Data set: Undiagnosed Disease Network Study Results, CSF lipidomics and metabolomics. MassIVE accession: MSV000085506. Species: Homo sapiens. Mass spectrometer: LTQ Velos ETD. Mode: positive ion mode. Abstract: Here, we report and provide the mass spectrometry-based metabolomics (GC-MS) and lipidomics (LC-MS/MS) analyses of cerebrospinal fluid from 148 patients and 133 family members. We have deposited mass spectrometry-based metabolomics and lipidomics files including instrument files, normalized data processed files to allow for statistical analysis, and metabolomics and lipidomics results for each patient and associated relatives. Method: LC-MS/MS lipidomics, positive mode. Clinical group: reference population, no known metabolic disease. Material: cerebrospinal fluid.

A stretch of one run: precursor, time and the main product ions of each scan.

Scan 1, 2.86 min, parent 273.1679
Ion m/z,RA (%)
86.1122,6.8
87.0702,3.4
114.1291,4.3
115.0988,2.3
123.0836,1.5
133.0363,100.0
133.9483,1.7
140.1218,2.6
158.0862,1.1
161.0759,2.1
168.1062,1.4
171.0620,1.8
175.1735,1.3
191.0769,2.6
209.1546,1.5
213.1405,2.2
215.2264,1.0
229.1816,1.1
231.1789,1.0
241.0850,3.7
255.2713,49.8
256.1165,2.0

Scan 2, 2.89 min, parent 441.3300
Ion m/z,RA (%)
102.0796,13.6
128.0956,1.7
140.1271,18.9
184.1833,48.4
202.1810,1.1
258.1950,6.0
301.2232,11.7
302.2126,13.0
341.2323,100.0
342.2342,1.2
343.2924,1.2
367.2670,1.1
380.2750,2.7
381.1144,1.3
382.9718,31.9
423.2852,1.9
441.3324,34.8

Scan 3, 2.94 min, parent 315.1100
Ion m/z,RA (%)
121.0649,33.2
126.0696,16.8
129.9195,18.1
146.0927,46.5
187.1143,25.3
208.1691,20.3
217.1250,29.2
226.1823,40.2
241.0968,44.0
255.1131,66.2
255.1603,17.6
256.1659,18.2
270.2036,16.3
283.1090,100.0
297.1843,35.4

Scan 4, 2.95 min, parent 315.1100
Ion m/z,RA (%)
133.1651,7.6
165.1781,11.8
187.2079,11.8
191.0463,7.4
209.1621,8.9
216.2072,16.8
217.2025,31.3
229.2033,7.0
233.2173,7.9
244.2450,18.7
251.1464,7.0
253.1501,8.1
255.1837,32.0
257.2230,7.8
269.2206,22.8
271.1922,11.2
273.1535,10.4
279.2302,8.4
283.0054,67.6
287.2617,10.4
297.1230,100.0
298.1460,23.3

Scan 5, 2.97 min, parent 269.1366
Ion m/z,RA (%)
114.0891,8.3
123.1387,6.7
137.1622,4.1
155.1879,4.9
165.0360,5.7
171.1758,5.7
181.0811,6.3
183.1068,4.5
186.9712,25.1
197.2227,17.2
199.0259,4.1
209.1674,23.7
211.1534,10.3
213.1236,7.3
223.0991,11.2
225.1956,4.8
226.0756,4.0
227.1617,9.5
233.2072,20.3
237.1055,15.9
251.1711,100.0
252.2328,9.7

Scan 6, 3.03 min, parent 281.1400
Ion m/z,RA (%)
133.0847,1.7
134.0910,1.1
146.0640,11.3
147.0676,9.8
148.0597,28.0
163.0951,3.8
164.1016,2.8
173.0793,2.7
174.0857,2.2
174.1491,3.2
188.0905,8.2
189.0966,7.4
194.1108,1.0
204.0988,2.0
205.1058,19.6
206.1120,21.7
219.1072,4.8
220.1167,47.8
221.1228,100.0
248.1118,5.2
249.1178,11.9
281.1382,8.3

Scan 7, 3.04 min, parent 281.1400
Ion m/z,RA (%)
146.1181,4.5
147.0653,4.7
148.0295,16.0
204.1546,3.0
205.1216,17.6
206.1092,17.0
207.1451,1.9
220.1428,8.5
221.1336,19.1
235.2345,1.3
245.1752,2.6
248.1021,48.3
249.1258,100.0
263.1830,12.9
264.2177,2.0

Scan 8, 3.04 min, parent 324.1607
Ion m/z,RA (%)
162.0852,1.6
175.0949,1.3
178.1166,1.8
188.1235,1.2
208.1276,6.1
216.0966,2.4
217.1027,5.0
230.1000,2.0
231.1075,5.6
232.1140,8.2
233.1229,4.3
249.1943,1.5
254.1508,1.1
259.1024,9.4
260.1087,22.6
263.1336,19.2
264.1398,2.6
290.1228,2.3
291.1285,77.1
292.1348,11.5
294.1505,11.8
324.1613,100.0

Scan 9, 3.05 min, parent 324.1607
Ion m/z,RA (%)
210.1429,1.3
212.1079,5.0
249.1955,1.8
254.1543,7.6
259.1440,2.7
260.0942,2.7
262.2408,1.5
263.1206,11.1
264.1612,2.6
278.3160,1.6
279.1143,3.4
280.1971,1.4
289.0879,1.8
290.2074,2.7
291.0679,100.0
292.1079,8.2
294.0651,10.3
296.0996,2.0
305.2924,3.6
306.2115,10.7
307.1598,8.2
324.1563,43.7

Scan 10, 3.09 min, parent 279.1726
Ion m/z,RA (%)
146.0924,100.0
149.0020,3.9
174.1537,25.5
205.0685,25.0
261.2190,2.4

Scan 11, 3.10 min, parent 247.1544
Ion m/z,RA (%)
58.9857,3.7
107.0848,9.5
113.0619,73.7
131.0292,100.0
163.1905,7.5
165.2069,4.1
171.1272,4.5
173.1640,4.1
175.0946,10.6
185.2096,3.7
187.1306,16.5
188.1937,3.7
189.0618,77.1
191.1493,7.0
201.1596,9.0
203.1534,5.9
205.1689,13.2
211.1575,7.4
215.2098,5.1
219.0721,19.5
229.1223,42.9
230.0858,8.3

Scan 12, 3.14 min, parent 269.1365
Ion m/z,RA (%)
83.1078,4.6
111.1528,3.1
113.0384,4.8
127.1367,4.7
139.1845,3.1
153.1153,3.2
165.0210,3.6
169.0255,3.1
193.2097,6.5
197.2378,7.8
199.1114,6.2
207.2167,3.9
211.1520,5.2
213.1421,5.7
215.2315,5.5
219.1666,3.2
223.1211,6.8
233.2025,21.9
237.1084,9.1
241.2245,7.4
251.1357,100.0
252.1688,11.4

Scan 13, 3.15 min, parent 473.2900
Ion m/z,RA (%)
102.0521,1.7
125.0303,1.9
162.1007,1.3
184.1314,3.8
202.0766,1.3
302.1301,7.6
326.2306,1.8
333.1374,18.2
373.1739,100.0
417.1199,5.5
426.2433,16.0
454.7511,1.2
455.3784,2.0

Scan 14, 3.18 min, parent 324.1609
Ion m/z,RA (%)
162.0854,1.6
165.1073,1.1
178.1169,1.9
188.1240,1.1
207.1187,1.2
208.1277,5.6
216.0963,2.8
217.1029,4.4
230.1000,1.9
231.1073,5.4
232.1139,8.1
233.1229,4.2
248.1087,1.0
259.1024,8.6
260.1087,20.3
263.1336,19.4
264.1398,2.4
290.1226,2.5
291.1285,76.4
292.1348,11.4
294.1505,12.8
324.1612,100.0

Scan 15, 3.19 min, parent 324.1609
Ion m/z,RA (%)
208.0984,1.7
260.0717,2.6
263.1221,8.5
290.2638,2.5
291.1017,100.0
292.1328,7.2
294.1226,7.0
296.2155,2.3
306.1921,1.0
307.1184,1.9

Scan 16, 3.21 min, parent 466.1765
Ion m/z,RA (%)
128.9535,3.0
337.0226,20.8
366.4195,2.6
372.7267,3.4
381.2049,4.9
389.2875,2.8
393.0874,100.0
410.0632,4.5
416.3893,3.4
449.1453,7.7

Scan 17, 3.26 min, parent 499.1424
Ion m/z,RA (%)
189.0317,23.1
198.9928,19.2
213.0085,4.5
245.0945,32.0
331.0871,1.6
387.0174,31.1
443.0798,100.0
499.1427,9.2

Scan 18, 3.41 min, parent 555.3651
Ion m/z,RA (%)
123.0815,1.4
140.1228,2.2
158.9751,1.1
166.1432,4.4
216.0843,19.3
298.1711,80.7
341.2129,24.6
367.2272,1.4
416.1657,3.1
423.2703,100.0
537.2291,1.0

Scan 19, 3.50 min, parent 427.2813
Ion m/z,RA (%)
129.1258,9.2
140.1766,20.2
185.0141,28.1
203.1194,11.4
258.2052,49.6
269.1708,24.9
297.2370,9.1
315.1744,100.0
325.1242,13.9
327.0542,7.9
344.8869,8.6
356.2881,8.8
367.0403,25.4
369.1281,18.0
371.0276,9.8
380.2537,91.8
383.1680,10.9
391.2749,8.8
409.3202,53.0
410.2708,37.5
418.6982,25.8
419.3044,9.8

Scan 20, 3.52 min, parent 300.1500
Ion m/z,RA (%)
132.0640,6.8
160.1035,26.9
167.0148,5.3
226.2627,10.4
228.0415,5.2
236.9635,5.2
240.1564,15.1
241.0692,9.9
242.1628,7.4
243.0844,7.5
244.2682,5.1
254.2647,10.7
255.2022,7.2
257.1872,7.4
259.0528,6.5
264.2743,20.8
268.1977,12.8
272.2128,7.0
277.3094,4.6
281.1252,10.1
282.2101,100.0
283.1714,45.6

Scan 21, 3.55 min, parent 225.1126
Ion m/z,RA (%)
67.0280,1.5
81.0978,83.8
97.0633,8.3
99.0501,20.1
107.1451,6.7
109.0541,9.3
111.0951,6.3
113.1544,1.3
125.0570,8.7
127.0398,1.6
135.0328,3.7
153.0675,100.0
169.0951,1.1
179.1537,2.3
189.2311,1.3
207.1553,13.5

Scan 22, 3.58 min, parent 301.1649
Ion m/z,RA (%)
106.0648,30.6
135.9947,35.4
153.1097,33.0
168.1073,83.8
174.1492,100.0
235.2552,32.1
240.2331,82.1
283.1723,56.1
283.2084,89.3

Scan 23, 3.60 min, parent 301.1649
Ion m/z,RA (%)
113.0750,12.7
127.0882,10.7
132.1198,7.7
143.1196,9.9
149.0797,7.8
160.1209,7.9
161.1407,10.2
164.1556,7.4
174.0826,7.4
187.2013,10.1
213.1035,14.6
215.1759,19.6
227.2277,12.8
241.1688,23.4
243.1527,13.9
245.1898,11.9
255.3022,31.0
257.1434,14.0
259.2860,23.6
265.1665,20.2
273.2433,9.2
283.2997,100.0

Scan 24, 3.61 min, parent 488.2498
Ion m/z,RA (%)
123.0828,5.2
159.0227,3.3
173.0880,1.2
176.1061,2.0
184.1868,1.2
216.0512,88.3
217.1205,1.4
234.0754,3.0
242.1039,1.7
255.1833,1.8
274.0569,100.0
275.0638,1.0
298.1487,7.3
300.1315,1.8
313.1270,1.2
356.1345,5.2
432.0512,1.2
440.1902,2.9
470.2267,1.6
471.2791,16.5
482.1132,4.4

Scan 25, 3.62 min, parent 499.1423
Ion m/z,RA (%)
189.0315,25.2
198.9925,20.1
213.0084,1.8
245.0943,33.9
357.1467,1.1
361.2354,3.8
387.0169,31.4
443.0794,100.0
499.1422,8.5

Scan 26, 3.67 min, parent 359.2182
Ion m/z,RA (%)
94.8626,1.5
102.1285,1.6
125.0715,3.9
130.0499,2.7
138.1136,1.9
146.0931,2.9
201.0873,3.9
216.9491,2.8
293.8493,1.8
312.3509,1.6
316.2282,3.1
324.8894,1.7
341.2101,5.1
359.2185,100.0

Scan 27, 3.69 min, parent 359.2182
Ion m/z,RA (%)
148.0945,6.3
165.1079,8.2
192.2122,7.6
201.0613,17.2
255.1758,6.4
271.1664,12.2
273.2247,9.9
280.8488,6.4
297.1429,8.8
298.9438,50.2
299.9594,9.7
301.0204,25.3
306.2225,6.5
313.2404,8.7
315.1438,11.3
316.1498,20.7
317.1974,8.2
323.1591,26.2
324.0670,11.0
327.2357,16.3
341.0017,100.0
342.1790,57.6

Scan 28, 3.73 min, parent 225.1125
Ion m/z,RA (%)
54.9051,67.2
79.0605,3.3
81.0837,93.1
109.1248,9.6
111.1158,9.2
125.0725,8.5
135.1779,3.3
153.0763,100.0
155.1550,1.1
207.0548,7.0

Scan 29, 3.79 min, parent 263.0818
Ion m/z,RA (%)
99.0337,4.2
105.0298,16.3
145.1725,4.7
146.0678,22.9
147.1843,40.0
148.0487,42.7
155.0910,3.9
156.1185,4.1
165.1107,5.1
175.1609,4.2
179.0645,4.9
191.1526,6.2
195.1496,5.1
203.1306,23.3
217.1184,9.6
219.0774,7.4
221.2085,11.5
227.2213,12.1
235.2432,4.2
244.2989,13.4
245.1652,100.0
246.0919,4.8

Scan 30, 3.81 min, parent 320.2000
Ion m/z,RA (%)
113.0598,63.1
114.0632,29.3
220.1029,19.9
262.8970,26.4
295.2096,19.6
302.2211,100.0
306.0059,14.6

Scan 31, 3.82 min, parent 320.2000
Ion m/z,RA (%)
113.0839,17.5
114.0316,7.7
115.1327,6.4
180.1666,1.2
213.2421,1.1
214.1211,2.5
222.2580,1.1
232.1614,2.9
234.2209,2.4
260.1947,4.2
261.2114,1.7
263.1634,1.5
274.2997,2.4
277.2572,1.6
278.1758,3.4
279.0097,3.4
284.2272,2.9
285.1808,3.0
292.1904,2.1
301.2570,9.4
302.2749,41.5
303.1829,100.0

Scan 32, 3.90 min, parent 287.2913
Ion m/z,RA (%)
104.0708,9.3
105.0771,3.1
128.0822,8.1
147.0992,100.0
201.0554,7.3
202.0588,4.2
287.2917,92.6

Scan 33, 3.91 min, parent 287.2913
Ion m/z,RA (%)
104.0322,10.1
105.1295,2.4
128.0470,12.0
146.1632,1.4
147.0622,100.0
148.0472,1.3
159.1932,3.2
201.0137,10.4
202.0367,8.7
245.0884,1.8
269.2779,5.7

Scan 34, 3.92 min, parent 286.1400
Ion m/z,RA (%)
104.0518,3.8
128.1158,5.2
146.1663,3.4
147.0845,33.4
183.1413,1.4
201.0439,100.0
226.1734,1.0
256.3208,5.0
267.2626,2.0
268.1874,2.3
269.2437,1.3

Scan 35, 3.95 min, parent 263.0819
Ion m/z,RA (%)
81.0794,7.4
105.0725,10.4
113.0901,4.3
121.0859,6.2
123.0843,11.8
132.1279,21.5
135.0136,3.0
137.1494,6.6
143.0671,4.3
145.9237,3.1
149.1442,3.0
158.1433,3.6
165.2120,5.7
181.1183,6.6
195.1733,2.8
202.9873,18.3
205.1825,9.0
207.2312,25.2
219.1865,11.0
221.2373,3.4
235.1734,14.4
245.1938,100.0

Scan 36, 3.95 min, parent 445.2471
Ion m/z,RA (%)
104.9849,4.4
126.0095,4.0
159.1186,4.4
253.1959,32.0
271.2063,100.0
300.1441,8.0
306.3550,4.0
316.1854,5.9
319.8520,4.2
341.0190,8.8
387.1364,5.5
445.2466,32.3

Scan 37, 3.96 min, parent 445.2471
Ion m/z,RA (%)
217.0182,3.4
253.2023,3.8
271.1437,100.0
317.0788,5.4
327.2922,3.5
347.1185,3.8
355.2811,5.2
360.2869,5.2
363.0984,5.2
369.4084,4.8
385.2622,16.9
387.2184,16.7
389.1681,4.5
399.3527,36.7
401.2745,6.4
403.3193,3.6
409.2459,6.8
427.2469,67.9
428.2931,99.8
429.0678,56.4
436.6620,11.8
445.2482,40.7

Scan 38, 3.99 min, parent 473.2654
Ion m/z,RA (%)
127.1632,2.1
332.1776,2.2
335.0516,3.5
357.2091,2.1
364.8679,2.4
371.2106,6.7
372.1929,11.8
373.2358,2.9
408.7344,2.0
413.0278,13.0
414.1706,5.2
415.2122,6.0
417.2498,2.4
419.8234,5.7
425.4055,47.8
429.1992,2.5
437.2588,5.1
452.9559,2.1
454.2151,3.6
455.2048,16.5
456.2807,4.4
467.3998,100.0

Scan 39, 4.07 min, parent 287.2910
Ion m/z,RA (%)
104.0286,9.6
128.0178,11.0
146.0862,1.3
147.0630,100.0
148.0325,1.9
159.1719,4.3
269.2604,1.1

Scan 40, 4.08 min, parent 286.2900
Ion m/z,RA (%)
104.0040,10.6
128.0999,12.8
130.0682,1.1
146.0890,7.4
147.0390,100.0
148.0762,1.2
201.0291,3.5

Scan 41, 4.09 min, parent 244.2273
Ion m/z,RA (%)
55.9316,1.6
86.1054,6.1
87.0961,21.4
100.0683,100.0
104.1157,7.6
105.1088,1.8
200.9152,2.0
224.1878,1.1
226.1837,75.2
227.2497,34.2

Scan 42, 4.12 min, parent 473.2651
Ion m/z,RA (%)
303.0739,3.0
331.2193,2.8
332.3652,4.7
357.0945,2.2
360.2401,2.7
361.2364,3.8
371.2816,10.6
372.1825,23.2
373.1663,9.9
388.3152,2.1
409.3106,2.3
413.1860,2.5
415.3790,3.1
419.6802,2.8
425.4293,48.0
426.2225,4.9
427.2277,2.9
454.3379,3.9
455.3160,8.6
456.3915,1.9
461.7610,7.3
467.4317,100.0

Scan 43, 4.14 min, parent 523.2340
Ion m/z,RA (%)
211.1887,3.8
371.2481,5.2
425.2966,3.9
433.1855,2.8
438.5110,2.5
451.1913,1.8
463.1142,36.2
464.4049,6.6
465.1181,100.0
466.0158,2.5
467.2156,5.3
474.8686,3.4
476.3638,2.9
478.3579,3.1
479.1798,5.0
480.0449,6.3
487.0650,3.8
493.4411,2.1
495.1898,1.9
505.2102,19.8
506.1634,40.8
514.7579,7.1

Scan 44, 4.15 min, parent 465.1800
Ion m/z,RA (%)
331.1067,4.2
369.1630,1.1
377.0619,2.4
387.1532,65.4
407.0983,2.3
408.1242,10.3
409.0706,39.3
433.1103,100.0
433.7708,2.2
447.2568,1.1
448.1639,1.7

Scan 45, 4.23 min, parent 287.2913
Ion m/z,RA (%)
104.1295,6.9
105.0264,2.1
128.0173,12.3
128.9528,1.0
129.9398,1.1
147.0673,100.0
148.0153,2.3
229.1955,1.1
245.2375,1.2
259.1207,1.1
269.2108,6.5

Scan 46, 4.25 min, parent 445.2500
Ion m/z,RA (%)
239.1081,2.2
240.9574,5.4
315.2905,3.4
319.3075,2.0
360.2039,5.2
367.0971,2.6
372.9238,2.0
385.1713,22.9
387.2635,9.6
389.2574,4.5
398.2849,2.5
399.4777,4.5
400.1625,2.3
401.1825,6.8
408.7372,4.4
409.3584,5.2
413.4302,3.1
427.1969,54.2
428.3573,100.0
429.1748,28.2
436.8669,7.0
439.1082,3.0

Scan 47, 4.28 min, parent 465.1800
Ion m/z,RA (%)
331.0882,4.2
369.1075,1.1
377.1168,2.4
387.1476,60.9
407.1264,1.2
408.1023,6.2
409.0829,57.6
433.0938,100.0
448.1989,2.2

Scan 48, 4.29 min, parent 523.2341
Ion m/z,RA (%)
190.9702,1.6
211.1170,1.8
385.3670,5.1
395.0222,1.7
405.1847,2.1
407.2545,2.1
436.9110,1.6
449.2087,2.5
463.1312,30.2
464.5080,17.0
465.1443,100.0
467.2455,7.5
478.5698,3.2
479.2577,3.8
480.9264,8.0
485.1639,2.2
487.2031,4.3
496.1817,2.0
497.9885,1.5
504.3082,2.1
505.3439,10.4
514.7307,1.8

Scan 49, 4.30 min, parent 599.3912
Ion m/z,RA (%)
159.0306,7.1
166.1448,4.8
184.1589,29.8
202.1052,4.1
216.0966,90.0
216.7660,3.1
242.1561,4.0
298.1919,100.0
302.1732,40.8
345.2727,2.4
385.2420,67.9
416.1964,43.1
416.9126,1.8
424.2887,5.4
459.2363,4.0
467.3200,82.8
499.2824,34.4
537.0679,2.3
538.2588,7.5
546.7983,9.5
581.2935,2.5
599.3854,38.5

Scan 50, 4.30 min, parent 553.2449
Ion m/z,RA (%)
101.9858,6.5
107.9127,6.2
133.0851,6.8
199.9191,4.9
283.8712,6.4
315.7560,6.1
369.1846,19.1
439.1285,37.0
468.1122,5.4
495.1921,100.0
519.1525,7.2
535.2664,7.7

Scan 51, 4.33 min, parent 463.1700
Ion m/z,RA (%)
275.0088,9.3
351.0404,18.0
407.1029,100.0
463.1655,28.3

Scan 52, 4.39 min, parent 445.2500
Ion m/z,RA (%)
225.1083,11.3
229.0473,18.7
240.0421,17.0
281.1772,10.7
303.1883,15.8
319.1230,13.2
330.8218,13.0
341.1615,25.0
343.0809,13.0
355.1028,16.4
360.1058,13.2
361.6943,12.6
373.2167,11.6
385.0599,42.0
387.1344,49.3
409.4413,21.2
423.2961,11.2
427.1449,61.0
428.2571,46.8
429.1471,100.0
436.7178,16.4
439.1209,13.3

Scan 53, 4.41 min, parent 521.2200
Ion m/z,RA (%)
237.2348,14.4
348.9695,18.2
401.2513,13.3
409.2543,23.1
420.7537,23.8
428.7692,25.3
434.2305,19.7
436.2956,14.9
444.3275,26.7
449.2789,14.1
461.2900,54.2
463.2227,32.4
465.2330,51.6
469.5328,17.1
472.9619,14.1
473.9914,19.7
485.0963,29.6
494.8831,15.1
502.6766,54.0
503.3786,100.0
504.2654,77.4
512.5624,20.5

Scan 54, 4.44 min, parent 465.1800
Ion m/z,RA (%)
331.1019,4.3
369.2749,1.0
377.0575,2.3
387.1884,64.6
407.1289,3.2
408.1416,15.8
409.1080,33.3
433.1496,100.0

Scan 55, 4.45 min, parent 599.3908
Ion m/z,RA (%)
159.0246,5.6
166.1728,4.4
184.1544,69.4
202.1131,4.1
216.0874,78.7
242.0948,3.8
298.1553,100.0
298.9521,2.9
302.1362,30.6
327.2370,1.5
367.2518,1.4
385.2245,26.2
416.1836,4.4
424.3770,2.5
459.2324,10.7
467.3294,40.6
468.3275,1.5
499.2708,88.6
500.3105,3.6
539.1724,1.6
543.2357,1.8
582.2336,1.4

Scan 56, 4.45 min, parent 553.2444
Ion m/z,RA (%)
103.0800,6.0
195.0417,12.1
262.2469,5.2
282.9008,6.3
328.8531,5.9
341.7714,5.9
369.1849,10.6
397.8532,5.1
398.9710,5.3
417.0396,6.7
418.7029,5.9
432.1365,7.8
439.1304,37.5
495.1926,100.0
505.6931,5.1

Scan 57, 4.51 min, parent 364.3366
Ion m/z,RA (%)
133.0844,4.1
134.0908,5.8
163.1174,20.3
164.1016,3.4
164.1236,65.4
165.1290,2.4
174.0857,2.3
191.0903,2.5
191.1124,4.8
192.0963,6.8
192.1186,8.7
205.1059,50.7
206.1120,100.0
207.1181,23.9
224.1449,60.0
225.1501,2.8
303.3099,21.0
304.3160,68.8
332.3115,4.0
345.3211,4.2
346.3284,4.5
364.3373,3.7

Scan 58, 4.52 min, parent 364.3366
Ion m/z,RA (%)
164.2090,1.1
192.1823,1.3
205.1384,6.9
206.1328,8.9
207.1537,1.7
223.2764,6.6
224.1451,100.0
225.1222,5.8
303.3058,11.4
304.2940,24.2
330.3670,5.0
331.3716,48.9
332.3024,99.0
344.3264,4.1
345.3166,17.7
346.3234,18.4

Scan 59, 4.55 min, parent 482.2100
Ion m/z,RA (%)
297.1227,7.3
397.0102,3.4
409.0275,2.9
419.7742,10.4
420.6859,2.2
421.3534,1.8
422.0956,4.1
423.1190,10.3
424.1596,2.5
425.1244,18.4
426.1379,19.2
427.1940,2.0
440.1118,7.1
441.1170,2.1
446.2192,1.5
451.9551,1.8
463.4970,2.2
465.1413,100.0
465.8107,1.9
472.7720,1.6
473.3777,3.3
476.1285,2.8

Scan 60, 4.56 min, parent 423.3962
Ion m/z,RA (%)
168.1342,12.9
214.0759,8.5
283.1035,8.7
291.8068,10.4
326.3316,9.7
338.7533,19.6
353.3097,14.2
363.0763,32.5
364.0224,15.0
365.1925,100.0
367.2120,90.9
377.2850,13.7
378.2300,10.3
378.9868,9.0
380.3047,9.3
383.1428,26.6
388.1486,8.6
391.1817,13.7
395.0358,27.8
405.2109,92.0
406.2435,51.0
414.8204,19.4
